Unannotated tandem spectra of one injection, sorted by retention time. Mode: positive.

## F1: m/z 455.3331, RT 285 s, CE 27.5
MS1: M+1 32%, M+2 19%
53.027: 34,
62.028: 37,
85.940: 44,
91.948: 43,
91.953: 83,
455.336: 999

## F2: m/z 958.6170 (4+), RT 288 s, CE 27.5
309.280: 999,
446.132: 130,
536.534: 152,
620.779: 128,
710.081: 155,
982.179: 167,
1216.517: 173,
1514.279: 164,
3527.593: 223

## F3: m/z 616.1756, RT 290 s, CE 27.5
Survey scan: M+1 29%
91.952: 576,
104.107: 510,
336.160: 176,
545.274: 196,
557.165: 279,
616.178: 999

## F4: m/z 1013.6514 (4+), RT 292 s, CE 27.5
309.280: 999,
361.174: 143,
978.808: 185,
3540.536: 235,
3546.576: 257

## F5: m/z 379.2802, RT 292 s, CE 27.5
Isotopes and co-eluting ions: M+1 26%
50.073: 114,
91.947: 306,
91.954: 567,
187.953: 138,
379.283: 999

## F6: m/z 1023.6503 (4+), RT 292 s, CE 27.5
309.280: 999,
508.118: 307,
698.993: 248,
1404.729: 286,
1599.708: 307,
1761.212: 287

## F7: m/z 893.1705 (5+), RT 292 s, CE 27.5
309.280: 999,
310.284: 192,
507.838: 92,
1083.673: 115,
2317.415: 109,
2662.760: 129,
3592.168: 125,
3889.506: 134

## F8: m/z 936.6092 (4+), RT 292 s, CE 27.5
309.279: 999,
310.285: 211,
327.682: 149,
369.378: 123,
399.625: 135,
425.287: 137,
433.592: 147,
509.592: 137,
735.729: 142,
747.360: 162,
1067.526: 159,
2192.062: 195,
2471.125: 193,
2866.241: 271,
3179.502: 199,
3533.945: 203

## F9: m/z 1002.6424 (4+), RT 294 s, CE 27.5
276.680: 85,
307.264: 187,
309.279: 999,
310.283: 210,
334.858: 83,
499.879: 115,
508.051: 182,
730.449: 121

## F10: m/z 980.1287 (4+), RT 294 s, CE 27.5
309.280: 999,
310.284: 95,
351.083: 95,
416.257: 97,
508.105: 133,
1304.998: 119,
2197.144: 121,
2225.616: 130,
3613.965: 163

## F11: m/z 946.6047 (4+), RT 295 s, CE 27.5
309.280: 999,
310.283: 120,
432.084: 126,
683.465: 143,
1413.590: 140,
1473.799: 142,
1659.180: 160,
1683.278: 163,
2358.469: 163

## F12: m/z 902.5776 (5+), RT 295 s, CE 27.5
309.279: 999,
310.283: 194,
314.886: 84,
318.515: 89,
324.370: 71,
327.205: 111,
413.628: 90,
505.309: 95,
738.633: 110,
789.319: 111,
1125.924: 118,
1358.501: 110,
1594.357: 151

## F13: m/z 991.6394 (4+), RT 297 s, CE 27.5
307.265: 181,
309.280: 999,
310.284: 352,
469.328: 108,
504.531: 122,
509.382: 128,
762.407: 150,
807.438: 163,
1267.104: 165,
1688.589: 170,
1942.353: 168

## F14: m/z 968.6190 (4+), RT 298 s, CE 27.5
286.440: 116,
307.262: 161,
309.279: 999,
310.283: 305,
692.025: 165,
888.255: 161,
895.249: 165

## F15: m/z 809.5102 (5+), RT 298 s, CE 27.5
283.263: 209,
309.279: 999,
449.016: 136,
674.656: 182,
738.991: 175,
890.141: 202,
1014.600: 217,
1022.049: 172,
1930.632: 188

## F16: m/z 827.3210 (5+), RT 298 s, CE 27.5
283.265: 121,
293.802: 78,
309.280: 999,
310.284: 273,
378.788: 80,
380.049: 83,
667.530: 99,
696.484: 94,
752.488: 113,
1191.641: 101,
1748.179: 121

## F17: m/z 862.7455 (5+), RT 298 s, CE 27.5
309.280: 999,
310.283: 257,
457.531: 89,
494.839: 83,
517.349: 96,
572.421: 92,
589.828: 95,
986.007: 107,
999.885: 109,
1708.532: 111,
2494.706: 144,
3613.215: 135,
3809.108: 138

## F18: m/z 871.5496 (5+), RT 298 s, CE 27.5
309.279: 999,
309.310: 94,
310.285: 235,
449.115: 93,
520.269: 94,
546.580: 99,
579.200: 86,
3076.606: 110

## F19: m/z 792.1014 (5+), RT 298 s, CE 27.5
279.418: 169,
283.264: 294,
285.697: 161,
300.267: 162,
309.279: 999,
310.243: 148,
310.282: 356,
320.020: 159,
508.195: 243,
537.520: 216,
3023.416: 278

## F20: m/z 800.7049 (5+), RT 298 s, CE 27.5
283.264: 259,
305.037: 155,
307.349: 119,
309.280: 999,
310.284: 272,
394.912: 148,
1772.364: 214,
2292.454: 193,
2854.931: 237,
3406.275: 251,
3598.803: 220

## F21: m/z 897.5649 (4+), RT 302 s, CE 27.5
268.491: 85,
281.248: 94,
283.264: 128,
309.280: 999,
310.284: 160,
444.164: 90,
508.179: 128,
1455.191: 121,
2190.910: 151

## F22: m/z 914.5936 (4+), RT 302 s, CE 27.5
283.263: 78,
307.263: 157,
309.279: 999,
310.282: 192,
330.270: 100,
675.983: 102,
768.021: 119,
2081.553: 128,
2086.711: 140

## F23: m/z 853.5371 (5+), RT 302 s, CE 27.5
300.756: 80,
309.279: 999,
310.284: 126,
340.391: 102,
388.088: 87,
508.179: 114,
1538.371: 135,
3439.912: 166,
3933.609: 155

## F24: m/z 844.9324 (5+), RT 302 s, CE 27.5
309.280: 999,
310.283: 160,
312.140: 74,
312.687: 62,
316.866: 63,
704.629: 93,
1878.084: 106

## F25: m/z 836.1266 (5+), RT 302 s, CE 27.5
309.280: 999,
310.283: 228,
312.096: 91,
552.858: 103,
1067.357: 126,
1089.529: 123,
1146.682: 116,
1150.297: 114,
3242.882: 174

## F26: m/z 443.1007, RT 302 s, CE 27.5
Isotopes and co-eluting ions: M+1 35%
64.983: 37,
91.949: 140,
197.973: 41,
376.015: 48,
443.104: 999

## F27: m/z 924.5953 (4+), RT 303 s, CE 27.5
283.264: 131,
307.264: 154,
309.280: 999,
310.284: 187,
354.328: 120,
508.122: 158,
508.193: 126,
544.810: 118,
899.356: 142,
1598.419: 178

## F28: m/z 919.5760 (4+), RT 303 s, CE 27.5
309.279: 999,
310.284: 178,
385.786: 93,
460.280: 102,
508.180: 164,
821.636: 110,
1211.192: 115,
1361.449: 135

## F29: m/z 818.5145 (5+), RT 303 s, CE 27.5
283.263: 189,
309.280: 999,
310.283: 97,
317.216: 100,
363.222: 107,
364.716: 97,
387.609: 98,
564.687: 112,
1053.997: 126,
1431.679: 118,
1595.604: 130,
1596.585: 153

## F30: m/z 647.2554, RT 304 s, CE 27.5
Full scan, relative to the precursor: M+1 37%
60.998: 21,
75.011: 24,
91.948: 50,
91.954: 78,
113.017: 24,
142.939: 320,
164.921: 999,
184.074: 127,
185.077: 35,
232.909: 477,
338.812: 28,
496.265: 28,
499.476: 27,
547.107: 25,
620.366: 30

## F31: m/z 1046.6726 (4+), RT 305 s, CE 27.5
287.311: 119,
309.279: 999,
310.285: 221,
360.370: 121,
411.120: 136,
498.125: 131,
699.982: 157,
990.207: 163,
1374.562: 156,
1584.070: 187,
2004.908: 196

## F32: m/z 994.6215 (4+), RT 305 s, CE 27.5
309.280: 999,
310.283: 325,
508.193: 349,
685.256: 368,
900.989: 322,
2466.155: 433,
3350.019: 452

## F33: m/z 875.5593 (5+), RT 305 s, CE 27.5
309.280: 999,
310.283: 151,
343.877: 94,
466.068: 106,
508.186: 152,
520.364: 125,
557.571: 131,
1113.465: 144,
1457.433: 153,
3918.008: 164

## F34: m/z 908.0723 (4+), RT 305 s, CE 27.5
283.265: 163,
307.262: 96,
309.279: 999,
310.284: 342,
374.314: 130,
380.664: 122,
397.961: 125,
1101.260: 161,
1483.820: 139,
1499.407: 176

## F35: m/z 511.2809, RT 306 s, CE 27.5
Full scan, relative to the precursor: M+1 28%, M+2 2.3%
83.886: 64,
91.950: 156,
104.108: 124,
142.939: 999,
181.076: 70

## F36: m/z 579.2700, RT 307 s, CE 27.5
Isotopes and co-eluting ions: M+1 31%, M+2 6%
81.102: 63,
91.949: 155,
91.954: 82,
104.108: 177,
107.852: 60,
142.871: 63,
142.939: 278,
164.921: 999,
164.952: 63,
184.074: 197,
326.794: 65,
407.943: 65

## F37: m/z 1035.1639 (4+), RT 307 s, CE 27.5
309.280: 999,
310.283: 223,
344.516: 116,
464.630: 114,
650.230: 131,
712.805: 120,
1039.527: 154,
1596.376: 145,
1622.792: 163,
2985.300: 170

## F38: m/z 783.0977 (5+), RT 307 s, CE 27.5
283.265: 176,
300.896: 200,
309.280: 999,
368.889: 145,
384.626: 167,
405.073: 148,
422.060: 177,
425.012: 155,
693.472: 224

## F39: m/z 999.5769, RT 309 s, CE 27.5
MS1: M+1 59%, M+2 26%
89.060: 418,
91.951: 418,
133.086: 196,
141.103: 121,
142.939: 200,
164.921: 711,
242.056: 115,
262.888: 999,
309.278: 175,
414.084: 127,
428.705: 137

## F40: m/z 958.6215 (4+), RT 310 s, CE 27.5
283.177: 64,
287.152: 65,
307.264: 150,
309.280: 999,
310.284: 251,
321.115: 60,
333.095: 59,
353.371: 62,
371.230: 110,
372.351: 65,
381.158: 82,
456.881: 58,
707.808: 77,
837.599: 85,
1538.602: 96

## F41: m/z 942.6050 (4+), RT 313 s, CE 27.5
260.582: 38,
296.392: 38,
307.263: 70,
309.280: 378,
310.283: 62,
355.380: 46,
508.388: 55,
671.027: 62,
678.686: 65,
942.606: 999,
991.784: 58,
1133.141: 56,
3164.344: 60,
3506.031: 72,
3528.088: 84

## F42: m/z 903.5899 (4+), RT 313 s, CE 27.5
307.265: 99,
309.280: 999,
310.284: 140,
311.287: 63,
418.140: 68,
443.593: 73,
1944.173: 102

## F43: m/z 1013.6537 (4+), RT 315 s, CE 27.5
288.128: 66,
300.272: 95,
309.279: 999,
310.284: 217,
312.170: 74,
508.281: 139

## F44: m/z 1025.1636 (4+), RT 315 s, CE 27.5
309.279: 999,
310.284: 245,
340.975: 61,
763.059: 74,
1020.369: 80,
1191.051: 86,
1263.608: 84

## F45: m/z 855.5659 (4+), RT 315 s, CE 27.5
283.263: 67,
307.266: 150,
309.280: 999,
310.284: 186,
508.263: 88,
592.174: 48,
648.905: 51

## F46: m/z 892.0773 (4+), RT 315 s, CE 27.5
307.264: 211,
309.280: 999,
310.282: 241,
320.992: 135,
967.376: 166,
1444.013: 206

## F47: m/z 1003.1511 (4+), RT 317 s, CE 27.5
309.280: 999,
310.284: 219,
382.538: 50,
415.259: 83,
925.944: 57,
1533.007: 65,
2125.283: 69

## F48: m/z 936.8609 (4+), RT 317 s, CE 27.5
307.266: 92,
309.279: 999,
310.283: 160,
415.177: 134,
415.257: 103,
416.181: 162,
417.183: 136,
471.242: 126,
472.244: 168,
473.245: 135,
527.298: 144,
528.306: 303,
529.311: 211,
564.231: 141,
582.243: 191,
583.241: 158,
639.311: 112,
677.366: 107,
733.423: 141,
789.484: 94,
831.116: 98,
2678.616: 103

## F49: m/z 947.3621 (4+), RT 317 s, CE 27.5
307.262: 56,
309.279: 999,
310.284: 217,
327.204: 45,
343.854: 50,
907.967: 74,
923.862: 70,
1595.897: 69,
2331.306: 82,
2571.393: 86,
3271.314: 79

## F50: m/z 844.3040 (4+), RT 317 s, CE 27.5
241.380: 42,
244.885: 51,
266.928: 41,
283.265: 87,
303.051: 48,
306.064: 58,
307.264: 93,
309.244: 102,
309.279: 999,
310.283: 137,
413.997: 60,
448.125: 47,
988.166: 70,
2030.425: 87,
2225.647: 87

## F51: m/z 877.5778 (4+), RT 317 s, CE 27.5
242.074: 45,
309.279: 999,
310.283: 169,
404.897: 48,
419.227: 73,
508.213: 71,
860.970: 69,
1683.928: 74,
2346.915: 88

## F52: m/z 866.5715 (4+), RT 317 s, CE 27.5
309.280: 999,
310.285: 173,
341.209: 56,
378.864: 52,
452.145: 65,
565.091: 66,
1520.219: 67,
1598.504: 88

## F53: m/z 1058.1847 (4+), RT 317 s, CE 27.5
309.279: 999,
310.283: 280,
354.526: 164,
360.992: 152,
552.047: 188,
873.104: 177

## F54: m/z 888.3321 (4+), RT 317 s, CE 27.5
268.550: 59,
283.574: 62,
290.823: 58,
307.263: 67,
309.280: 999,
310.285: 152,
329.846: 62,
424.233: 74,
503.211: 89,
939.806: 83

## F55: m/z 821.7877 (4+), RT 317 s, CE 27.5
258.985: 93,
307.265: 159,
309.279: 999,
491.185: 115,
507.648: 117,
697.806: 149,
698.553: 144,
754.792: 118,
919.617: 126,
1034.368: 143,
1363.199: 161,
2576.425: 154

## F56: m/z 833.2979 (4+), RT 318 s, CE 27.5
233.614: 39,
283.264: 55,
290.974: 51,
295.267: 46,
309.280: 999,
310.284: 208,
1017.275: 77,
1123.174: 64,
2231.936: 80

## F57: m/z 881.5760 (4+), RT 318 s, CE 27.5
283.263: 122,
307.263: 84,
309.280: 999,
310.284: 184,
365.730: 86,
369.697: 83,
412.133: 82,
600.640: 102,
781.918: 106,
1008.524: 115

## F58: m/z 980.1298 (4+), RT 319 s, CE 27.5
283.264: 67,
291.316: 49,
309.280: 999,
310.283: 149,
340.462: 45,
397.641: 61,
406.720: 48,
936.462: 58,
1495.867: 77,
2126.161: 78

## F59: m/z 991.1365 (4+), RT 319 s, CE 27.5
309.279: 999,
310.284: 165,
336.364: 51,
923.128: 86,
2532.120: 81,
3320.178: 88

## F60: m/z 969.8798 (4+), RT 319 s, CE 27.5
265.041: 56,
283.175: 56,
284.934: 45,
309.245: 69,
309.279: 999,
310.283: 256,
396.414: 60,
607.087: 61,
710.370: 68,
1128.772: 71,
2687.733: 75

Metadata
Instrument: Thermo Q Exactive Orbitrap
Run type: pooled QC
This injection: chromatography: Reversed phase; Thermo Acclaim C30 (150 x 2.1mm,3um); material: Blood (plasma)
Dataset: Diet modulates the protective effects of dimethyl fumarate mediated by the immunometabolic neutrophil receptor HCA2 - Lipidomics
